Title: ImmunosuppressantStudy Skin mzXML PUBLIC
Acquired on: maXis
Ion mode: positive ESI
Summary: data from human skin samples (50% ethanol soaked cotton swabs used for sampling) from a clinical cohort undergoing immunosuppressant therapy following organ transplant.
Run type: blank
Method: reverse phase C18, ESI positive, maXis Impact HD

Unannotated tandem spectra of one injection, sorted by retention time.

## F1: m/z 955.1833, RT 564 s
87.043 : 95
99.081 : 22
108.086 : 15
117.091 : 44
145.083 : 22
157.122 : 29
158.973 : 18
175.132 : 58
188.099 : 15
200.123 : 57
203.129 : 100
229.146 : 21
233.172 : 15
258.161 : 16
261.170 : 36
308.241 : 39
319.210 : 20
335.980 : 20
341.193 : 15
371.240 : 22
395.264 : 19
399.232 : 23
407.305 : 16
418.249 : 14
475.288 : 33
649.407 : 21
689.452 : 16
719.505 : 15
805.532 : 19
823.529 : 15
824.543 : 20
881.589 : 18
882.588 : 16
940.624 : 15
953.525 : 16
955.188 : 25

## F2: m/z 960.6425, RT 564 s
87.044 : 24
99.096 : 7
115.077 : 9
145.083 : 10
157.120 : 8
200.122 : 11
203.128 : 20
229.137 : 8
233.033 : 7
233.175 : 21
255.157 : 7
261.174 : 10
301.176 : 8
319.211 : 9
341.190 : 11
416.882 : 7
417.044 : 7
417.246 : 16
533.329 : 13
534.329 : 10
591.368 : 7
649.422 : 12
689.452 : 11
765.502 : 18
777.521 : 7
823.515 : 8
881.583 : 8
882.569 : 7
937.629 : 9
940.609 : 8
957.167 : 12
957.664 : 13
958.152 : 18
958.670 : 8
959.061 : 8
960.649 : 100

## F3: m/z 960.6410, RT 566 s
87.043 : 31
88.049 : 7
117.092 : 6
157.124 : 11
200.120 : 13
203.130 : 19
219.120 : 9
229.143 : 11
255.155 : 6
259.988 : 6
261.171 : 8
262.182 : 11
287.694 : 6
297.116 : 7
319.209 : 9
337.120 : 6
429.136 : 6
473.294 : 7
475.288 : 8
505.386 : 7
533.334 : 21
602.693 : 8
647.397 : 7
649.406 : 8
864.579 : 8
939.629 : 7
957.169 : 21
957.660 : 23
958.005 : 9
958.039 : 8
958.161 : 23
958.369 : 7
958.456 : 7
958.677 : 10
958.745 : 8
960.642 : 100

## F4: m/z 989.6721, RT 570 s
87.044 : 19
96.926 : 13
99.080 : 13
115.084 : 12
166.091 : 14
175.132 : 34
203.128 : 23
221.132 : 13
233.036 : 14
233.175 : 15
255.156 : 14
261.169 : 17
316.207 : 14
341.192 : 17
410.906 : 13
429.276 : 17
487.323 : 16
511.827 : 12
545.360 : 13
587.160 : 12
677.656 : 13
686.874 : 13
719.502 : 16
823.524 : 12
836.638 : 14
841.235 : 13
939.592 : 17
985.238 : 14
986.178 : 25
986.673 : 37
987.039 : 12
987.169 : 35
987.409 : 14
987.677 : 34
987.720 : 23
989.669 : 100

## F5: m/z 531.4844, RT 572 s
90.976 : 6
104.006 : 6
137.133 : 7
146.052 : 6
148.015 : 5
152.963 : 5
183.063 : 9
187.035 : 6
191.004 : 6
195.974 : 4
297.899 : 6
357.154 : 5
357.191 : 8
368.957 : 5
379.036 : 6
382.082 : 7
529.361 : 5
531.488 : 100

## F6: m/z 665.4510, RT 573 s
87.044 : 84
117.093 : 81
168.042 : 40
179.076 : 42
186.012 : 38
203.124 : 38
291.216 : 42
311.295 : 65
359.201 : 70
389.246 : 41
391.781 : 39
399.240 : 100
417.255 : 76
447.300 : 57
475.283 : 41
515.318 : 42
655.946 : 53
663.470 : 41

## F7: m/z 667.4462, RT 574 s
87.044 : 57
101.009 : 15
161.015 : 25
253.931 : 21
295.896 : 21
306.163 : 20
311.286 : 17
319.228 : 16
341.187 : 20
351.239 : 19
371.233 : 17
396.248 : 16
399.226 : 16
417.252 : 18
447.300 : 16
475.283 : 31
476.284 : 19
531.298 : 18
546.388 : 16
626.463 : 17
649.412 : 23
651.424 : 20
655.434 : 29
667.445 : 100

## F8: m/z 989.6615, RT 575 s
87.044 : 22
89.048 : 10
115.074 : 11
117.090 : 11
166.086 : 12
177.119 : 10
200.956 : 10
203.128 : 50
204.131 : 13
239.874 : 10
255.155 : 11
261.165 : 11
279.111 : 10
293.205 : 11
294.974 : 11
319.209 : 12
341.192 : 10
417.245 : 26
426.902 : 10
475.291 : 11
476.292 : 10
482.864 : 10
533.324 : 19
592.372 : 13
649.404 : 10
825.934 : 10
882.566 : 10
930.214 : 12
932.225 : 11
967.286 : 10
986.168 : 16
986.603 : 10
986.685 : 14
987.180 : 34
987.721 : 12
989.665 : 100

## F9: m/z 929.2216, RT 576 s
87.042 : 10
133.083 : 7
169.052 : 12
181.013 : 7
181.088 : 7
281.051 : 10
297.082 : 9
299.062 : 20
300.067 : 8
301.057 : 19
303.016 : 8
303.042 : 11
306.984 : 8
329.156 : 7
343.019 : 7
344.983 : 13
355.068 : 20
356.072 : 25
357.066 : 23
358.063 : 9
359.025 : 13
360.016 : 14
371.099 : 7
372.105 : 13
373.092 : 8
374.076 : 8
429.092 : 8
430.090 : 8
431.089 : 18
432.088 : 10
446.109 : 9
477.997 : 7
850.989 : 8
927.406 : 8
927.531 : 8
929.222 : 100

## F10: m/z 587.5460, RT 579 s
107.964 : 6
137.056 : 8
148.009 : 6
195.973 : 6
197.079 : 7
213.978 : 4
263.952 : 7
285.267 : 7
295.921 : 7
317.930 : 7
357.872 : 9
362.074 : 8
365.207 : 7
368.958 : 8
426.909 : 7
428.927 : 7
517.995 : 7
583.878 : 7
587.545 : 100

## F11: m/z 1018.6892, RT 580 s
86.995 : 18
87.043 : 73
117.089 : 15
157.122 : 18
199.092 : 16
203.128 : 63
215.160 : 32
233.172 : 20
235.158 : 19
261.174 : 35
262.175 : 14
291.215 : 14
316.203 : 18
319.213 : 15
320.216 : 17
331.218 : 13
359.216 : 17
371.246 : 13
374.244 : 17
417.246 : 39
457.270 : 28
458.262 : 13
475.286 : 20
591.360 : 22
708.446 : 14
769.534 : 16
823.523 : 15
911.622 : 15
957.094 : 15
959.671 : 16
995.673 : 18
997.654 : 13
1015.204 : 35
1015.713 : 40
1016.192 : 47
1018.684 : 100

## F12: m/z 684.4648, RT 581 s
87.044 : 100
88.047 : 38
115.074 : 67
117.090 : 71
147.009 : 43
175.135 : 50
203.128 : 71
233.173 : 61
258.165 : 34
261.173 : 33
313.206 : 50
359.198 : 47
399.234 : 39
429.284 : 43
475.289 : 37
481.303 : 41
533.330 : 40
567.348 : 40
591.369 : 33
626.044 : 31
631.405 : 31
676.454 : 37

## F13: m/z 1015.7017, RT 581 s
87.043 : 100
98.062 : 11
99.080 : 15
103.954 : 12
115.075 : 12
117.091 : 41
133.085 : 13
139.118 : 13
172.983 : 12
175.134 : 23
186.118 : 11
200.123 : 29
203.128 : 85
215.164 : 13
221.140 : 21
233.170 : 16
234.176 : 16
255.152 : 13
258.155 : 11
261.173 : 36
279.183 : 13
291.217 : 18
319.210 : 16
320.217 : 19
373.081 : 13
374.232 : 11
417.254 : 24
475.287 : 21
591.364 : 13
603.162 : 12
765.504 : 22
882.575 : 11
939.623 : 15
1012.738 : 23
1013.221 : 32
1015.695 : 19

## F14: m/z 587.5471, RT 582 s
104.005 : 7
115.079 : 8
134.091 : 7
146.996 : 8
148.006 : 7
213.110 : 7
230.012 : 9
253.924 : 7
255.929 : 12
259.112 : 8
295.892 : 7
314.142 : 7
321.915 : 7
335.987 : 7
361.165 : 7
368.954 : 10
426.925 : 6
585.437 : 11
585.601 : 5
587.548 : 100

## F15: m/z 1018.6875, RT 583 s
87.044 : 32
115.075 : 12
117.093 : 20
123.022 : 9
140.078 : 11
146.092 : 12
159.105 : 10
165.051 : 10
191.065 : 9
203.126 : 34
204.127 : 9
234.181 : 9
235.166 : 10
255.948 : 10
258.166 : 13
261.171 : 15
264.182 : 10
285.011 : 11
299.144 : 10
316.199 : 10
319.217 : 11
415.237 : 11
417.244 : 23
475.287 : 14
573.361 : 13
708.445 : 17
713.844 : 11
779.404 : 10
854.590 : 12
995.179 : 9
995.383 : 10
1015.186 : 11
1015.701 : 36
1016.199 : 30
1016.702 : 19
1018.688 : 100

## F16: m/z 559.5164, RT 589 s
152.147 : 7
189.022 : 8
190.019 : 9
205.887 : 8
226.948 : 7
280.167 : 7
295.901 : 12
396.917 : 9
397.457 : 7
503.251 : 6
511.269 : 8
515.320 : 15
516.314 : 8
536.356 : 8
559.514 : 100

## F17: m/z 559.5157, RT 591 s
82.068 : 9
104.009 : 9
161.021 : 5
178.131 : 9
185.884 : 7
190.028 : 7
195.970 : 10
214.073 : 7
223.089 : 7
254.936 : 6
295.895 : 8
376.006 : 7
392.182 : 7
397.894 : 8
515.315 : 16
516.312 : 8
557.471 : 7
559.517 : 100

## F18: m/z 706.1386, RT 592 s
87.043 : 37
117.091 : 10
203.127 : 12
221.135 : 14
319.202 : 8
323.207 : 8
341.188 : 11
389.251 : 11
438.797 : 9
475.293 : 12
524.879 : 9
537.408 : 8
597.886 : 10
626.422 : 10
626.891 : 8
671.784 : 9
675.935 : 10
706.137 : 100

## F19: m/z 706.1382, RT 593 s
87.042 : 11
87.088 : 6
212.105 : 7
233.177 : 9
300.062 : 8
313.201 : 10
316.196 : 8
317.877 : 7
359.203 : 10
371.207 : 7
385.742 : 7
394.237 : 7
409.263 : 12
431.259 : 7
438.276 : 7
467.829 : 6
475.293 : 7
481.304 : 8
505.292 : 6
531.351 : 7
544.821 : 7
597.376 : 6
626.435 : 7
675.439 : 6
690.137 : 6
690.483 : 8
690.791 : 7
700.670 : 8
702.538 : 6
706.138 : 100

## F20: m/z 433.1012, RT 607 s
108.043 : 5
400.069 : 11
418.079 : 100
419.083 : 19
420.082 : 6
433.101 : 17

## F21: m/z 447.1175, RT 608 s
108.045 : 9
121.087 : 5
122.060 : 13
136.041 : 9
226.059 : 4
254.048 : 7
267.048 : 4
272.017 : 4
282.045 : 4
298.033 : 8
308.022 : 12
326.029 : 54
327.030 : 12
388.101 : 6
398.892 : 4
414.088 : 6
414.141 : 5
428.099 : 6
432.095 : 100
432.802 : 4
433.098 : 41
434.045 : 5
434.108 : 7
447.117 : 25

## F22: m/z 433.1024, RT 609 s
108.045 : 7
374.088 : 5
400.070 : 14
418.080 : 100
419.082 : 34
420.090 : 7
433.100 : 14

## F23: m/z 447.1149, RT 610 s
80.062 : 5
107.086 : 6
108.044 : 10
108.077 : 5
122.062 : 18
136.035 : 5
136.075 : 5
167.056 : 5
171.006 : 5
174.016 : 5
198.056 : 5
208.027 : 5
245.059 : 5
270.049 : 8
281.098 : 7
285.943 : 5
298.037 : 7
308.016 : 5
326.031 : 36
327.031 : 10
337.910 : 5
342.962 : 5
359.034 : 8
390.079 : 4
393.802 : 5
407.449 : 5
414.094 : 6
415.090 : 6
428.101 : 5
432.012 : 8
432.095 : 100
432.442 : 5
433.096 : 27
434.114 : 4
445.098 : 5
447.116 : 14
